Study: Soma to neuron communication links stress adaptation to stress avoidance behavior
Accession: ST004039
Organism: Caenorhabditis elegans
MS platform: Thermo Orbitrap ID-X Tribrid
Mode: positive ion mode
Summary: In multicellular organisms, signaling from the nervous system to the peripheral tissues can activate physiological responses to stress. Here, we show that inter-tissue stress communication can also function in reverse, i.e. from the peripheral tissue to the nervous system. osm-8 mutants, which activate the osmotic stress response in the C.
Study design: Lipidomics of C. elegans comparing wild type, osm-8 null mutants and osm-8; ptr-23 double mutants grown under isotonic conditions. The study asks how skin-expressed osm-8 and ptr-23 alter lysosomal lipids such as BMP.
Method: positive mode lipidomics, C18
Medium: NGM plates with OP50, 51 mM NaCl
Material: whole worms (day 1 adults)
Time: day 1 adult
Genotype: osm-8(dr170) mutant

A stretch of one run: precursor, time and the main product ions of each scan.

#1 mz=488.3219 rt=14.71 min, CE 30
Mass,int
88.1121,999
102.0397,573
168.0659,555
390.4330,513
151.9355,499
255.2344,490

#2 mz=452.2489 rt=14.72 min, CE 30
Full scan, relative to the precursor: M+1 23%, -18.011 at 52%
Mass,int
133.0857,999
239.1502,860
89.0595,623
85.8762,499

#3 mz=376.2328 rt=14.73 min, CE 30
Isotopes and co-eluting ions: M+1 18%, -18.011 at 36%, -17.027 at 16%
Mass,int
88.1120,999
99.0440,579
125.1544,549
137.8591,455
51.0020,443
125.0987,442
109.0642,431

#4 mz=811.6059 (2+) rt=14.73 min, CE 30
Mass,int
184.0733,999
822.5936,194
763.5217,144
639.5297,131
504.3459,72
823.5978,64
800.6113,64
640.5320,57
518.3588,40

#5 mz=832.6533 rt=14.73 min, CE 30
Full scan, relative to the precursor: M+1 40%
Mass,int
184.0733,999
774.5993,85
676.0970,65
395.1536,58
98.1129,57
172.9118,55

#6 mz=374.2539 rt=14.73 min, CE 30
Mass,int
88.1120,999
57.6779,593
55.3415,545
168.8794,516
149.6089,513
132.7844,482
60.7733,471

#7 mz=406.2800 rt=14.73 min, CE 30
Mass,int
160.0381,999
371.2449,942
168.9648,866
293.9071,847

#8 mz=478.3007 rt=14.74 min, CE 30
Mass,int
88.1118,999
122.1503,191
224.8052,172
66.9761,154

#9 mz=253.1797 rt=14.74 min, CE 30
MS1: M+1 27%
Mass,int
71.9678,999
54.0798,995
59.0587,938

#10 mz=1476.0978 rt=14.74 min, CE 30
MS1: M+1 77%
Mass,int
591.5346,999
603.5340,750
925.1917,337
1025.3522,334
768.1502,309

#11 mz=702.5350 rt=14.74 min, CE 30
Mass,int
89.0597,999
133.0863,725
164.8906,340
237.9684,307
115.0770,262

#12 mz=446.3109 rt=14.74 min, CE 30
Mass,int
88.1119,999
81.2911,877
172.4325,762

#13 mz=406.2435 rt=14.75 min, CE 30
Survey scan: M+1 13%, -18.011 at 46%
Mass,int
88.1120,999
171.7832,896
112.0866,864
275.5442,760
56.1967,709
113.9652,683
50.4719,631

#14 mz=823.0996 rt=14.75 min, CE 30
Mass,int
146.9816,999
639.5316,491
763.5240,260
617.5499,223
640.5358,215
86.0962,210
764.5267,127
618.5528,89

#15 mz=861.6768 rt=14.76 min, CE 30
Mass,int
184.0731,999
401.9230,172
321.3461,163
852.8558,156
286.1403,152
508.1501,151
325.3260,139

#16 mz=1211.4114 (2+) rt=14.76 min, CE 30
Mass,int
184.0729,999
822.5945,304
639.5385,196
763.5247,125
800.6155,118
504.3488,118
640.5328,105
823.6077,97
617.5555,96
764.5296,80
801.6201,78
824.6135,59
1624.1763,51
383.6564,45

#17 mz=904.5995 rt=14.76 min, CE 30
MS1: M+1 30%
Mass,int
146.9819,999
822.5983,983
639.5378,803
763.5269,576
617.5531,526
184.0736,292
132.8919,169
823.6089,154
765.1445,150
317.9109,134

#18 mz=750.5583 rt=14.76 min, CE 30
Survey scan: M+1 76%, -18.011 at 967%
Mass,int
88.1119,999
372.8318,74
468.4281,67
285.7445,61
141.0897,55

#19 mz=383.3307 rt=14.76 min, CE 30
Mass,int
383.3304,999
271.3419,203
247.2501,201
77.7659,187
207.3526,185
52.0895,184
58.5214,181

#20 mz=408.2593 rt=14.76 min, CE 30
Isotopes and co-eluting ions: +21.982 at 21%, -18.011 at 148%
Mass,int
94.9515,999
122.5353,910
235.7551,879
335.0600,852
235.7024,847
119.3042,837
119.3146,813
57.2512,800
125.3429,757

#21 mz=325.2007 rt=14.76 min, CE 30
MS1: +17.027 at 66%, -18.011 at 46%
Mass,int
64.7008,999
88.4346,961
253.9094,944
154.4247,897
124.7807,869
51.3148,859
251.8563,799

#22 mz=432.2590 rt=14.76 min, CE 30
Mass,int
88.1120,999
52.4811,383
65.4773,357
106.7483,349
61.1280,322

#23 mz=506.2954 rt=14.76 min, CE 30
Mass,int
88.1118,999
395.4006,716
63.5941,690
144.3436,683
223.3422,678
76.1940,673
342.6538,639

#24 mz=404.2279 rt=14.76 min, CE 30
Mass,int
88.1119,999
209.1173,768
102.1275,722
53.0726,607

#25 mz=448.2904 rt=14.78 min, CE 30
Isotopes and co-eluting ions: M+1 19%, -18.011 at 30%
Mass,int
88.1121,999
403.6536,347
98.0590,300
139.9614,293

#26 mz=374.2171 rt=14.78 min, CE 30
Mass,int
88.1121,999
74.0964,585
226.9966,559
84.2593,552
54.0992,535
121.4709,523

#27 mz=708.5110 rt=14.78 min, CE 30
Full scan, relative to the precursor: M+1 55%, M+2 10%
Mass,int
551.3294,999
607.3929,981
495.2670,929
663.4603,398
496.2690,118
439.2021,112
175.1416,90
160.8321,88
163.2068,79
74.9592,78

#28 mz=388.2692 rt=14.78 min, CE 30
Mass,int
88.1121,999
123.0807,322
162.7294,321
55.9643,316
95.8377,293
278.6221,292
57.5768,282
74.1396,276

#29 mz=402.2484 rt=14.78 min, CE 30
Mass,int
88.1119,999
102.1277,692
195.6347,534
106.5094,484
115.5333,473
85.8206,449
66.7118,437

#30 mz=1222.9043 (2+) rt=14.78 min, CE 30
Mass,int
822.5981,999
639.5324,699
763.5229,644
823.6022,522
764.5280,291
617.5559,251
640.5391,240
824.6061,90
1623.2091,74
890.2400,66
687.8715,60
1204.3959,57
408.5952,57
475.0406,52
267.7313,51

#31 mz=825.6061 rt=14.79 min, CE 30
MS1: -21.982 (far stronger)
Mass,int
184.0725,999
146.9812,982
642.5432,437
825.6121,348
641.5377,335
766.5364,312
148.9867,246
620.5604,194
196.0949,158
131.8537,154
619.5561,154
191.0959,153

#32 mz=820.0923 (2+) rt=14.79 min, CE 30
Mass,int
504.3448,999
518.3607,791
184.0727,545
505.3588,466
617.5559,401
838.5626,370
1337.0778,355
1287.4327,353
820.0986,348
314.1273,346
318.0281,297

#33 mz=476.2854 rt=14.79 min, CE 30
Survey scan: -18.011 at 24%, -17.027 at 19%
Mass,int
59.0603,999
58.0350,783
74.0966,718
319.0085,670
314.2677,661
237.0495,654

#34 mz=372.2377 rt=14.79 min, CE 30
Mass,int
88.1121,999
358.0340,294
92.0447,291
53.8060,276
121.5292,262
75.4322,254

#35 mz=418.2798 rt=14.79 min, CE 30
Mass,int
88.1120,999
341.8941,487

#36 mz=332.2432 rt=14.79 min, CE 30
Mass,int
88.1121,999
63.9297,766
217.5253,647
55.5390,646
262.8145,637

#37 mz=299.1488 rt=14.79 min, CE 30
Mass,int
72.0109,999
98.8167,968
174.0312,965
85.7872,963
60.9488,953

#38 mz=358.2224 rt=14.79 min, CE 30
Mass,int
88.1119,999
81.0768,441
270.0868,425
279.7585,390

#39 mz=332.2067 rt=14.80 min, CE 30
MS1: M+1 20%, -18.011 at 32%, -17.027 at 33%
Mass,int
65.6268,999
88.1122,861

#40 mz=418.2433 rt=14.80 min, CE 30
Mass,int
88.1120,999
391.6531,563
282.9382,538
204.9230,484

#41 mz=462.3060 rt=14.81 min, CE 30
Mass,int
102.1279,999
456.9444,612
88.1114,589
97.9007,549

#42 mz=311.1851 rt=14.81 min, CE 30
Mass,int
57.3549,999
76.1348,810

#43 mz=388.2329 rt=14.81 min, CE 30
Mass,int
88.1118,999
179.1827,203
74.0964,192
79.0408,184

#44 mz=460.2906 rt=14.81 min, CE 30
Mass,int
159.0652,999
88.1120,832
119.0850,623
59.0603,554
383.3163,462
102.1279,392
84.0480,320
221.7761,308
309.7315,308
102.9046,305
159.9696,297

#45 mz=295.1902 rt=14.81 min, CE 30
Mass,int
135.1049,999
123.0793,950
204.0302,808
143.9467,802

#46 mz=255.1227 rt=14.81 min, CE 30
Mass,int
167.1072,999
72.0813,845
50.9741,819
66.9018,786

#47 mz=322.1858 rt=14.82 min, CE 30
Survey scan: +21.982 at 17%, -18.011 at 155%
Mass,int
81.7820,999
161.2615,969
278.0565,871
86.1835,826
206.4763,819
280.4052,799
61.0833,757
151.2197,749
160.5809,723

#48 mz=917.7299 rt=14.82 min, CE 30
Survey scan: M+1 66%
Mass,int
184.0733,999
801.6191,221
302.0086,202
394.5692,142

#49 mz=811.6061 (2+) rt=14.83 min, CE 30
Mass,int
184.0732,999
222.0140,109
822.6048,74
763.5268,73
639.5277,67
518.3591,43

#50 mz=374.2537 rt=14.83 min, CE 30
Mass,int
88.1121,999
59.0604,416
203.1409,300
102.1275,298
113.9712,294

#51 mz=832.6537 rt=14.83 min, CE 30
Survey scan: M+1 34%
Mass,int
184.0732,999
404.0987,116
108.3511,108
105.8211,106

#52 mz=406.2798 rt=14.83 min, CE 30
Mass,int
88.1114,999
139.5791,454
79.2861,428
53.7670,418

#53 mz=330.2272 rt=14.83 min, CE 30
Mass,int
88.1117,999
169.0858,623
186.1703,535
74.0968,529
330.2244,526
153.0477,506
56.0539,476

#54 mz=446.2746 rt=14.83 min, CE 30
Mass,int
88.1122,999
102.1278,386
92.9000,352
101.8783,321
120.8692,299

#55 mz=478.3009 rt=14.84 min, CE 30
Mass,int
88.1118,999
75.7238,68
131.5969,67
85.2359,65
94.2681,64
278.2486,62

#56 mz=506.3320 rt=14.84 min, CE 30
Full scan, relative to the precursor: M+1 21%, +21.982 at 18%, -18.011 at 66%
Mass,int
88.1120,999
97.0645,357
84.9731,344
193.9670,320
273.3023,284

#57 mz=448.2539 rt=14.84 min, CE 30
Mass,int
88.1119,999
99.0441,188
137.3462,163
92.7915,149
74.4911,147
59.3041,140
79.8319,130
57.2697,129

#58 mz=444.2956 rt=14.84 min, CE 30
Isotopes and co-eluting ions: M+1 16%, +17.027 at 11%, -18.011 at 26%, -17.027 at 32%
Mass,int
88.1118,999
102.1277,762
409.9724,393
234.8740,322

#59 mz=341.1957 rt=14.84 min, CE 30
Mass,int
74.4112,999
240.7016,919
72.9554,840
144.5827,840
169.0841,833
195.5939,779

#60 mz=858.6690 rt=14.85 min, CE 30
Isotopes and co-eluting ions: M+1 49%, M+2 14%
Mass,int
184.0732,999
800.6165,81

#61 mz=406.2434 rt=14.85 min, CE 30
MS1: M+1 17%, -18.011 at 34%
Mass,int
88.1121,999
399.0652,579
118.8966,576
391.0842,575
80.9560,520

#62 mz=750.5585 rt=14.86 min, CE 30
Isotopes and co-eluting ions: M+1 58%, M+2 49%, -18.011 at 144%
Mass,int
88.1119,999
707.4995,95
164.0088,69
587.5414,62
750.5474,51
609.5130,42

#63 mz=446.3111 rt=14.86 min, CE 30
Mass,int
88.1119,999
59.0605,266
380.9903,246
102.1274,192
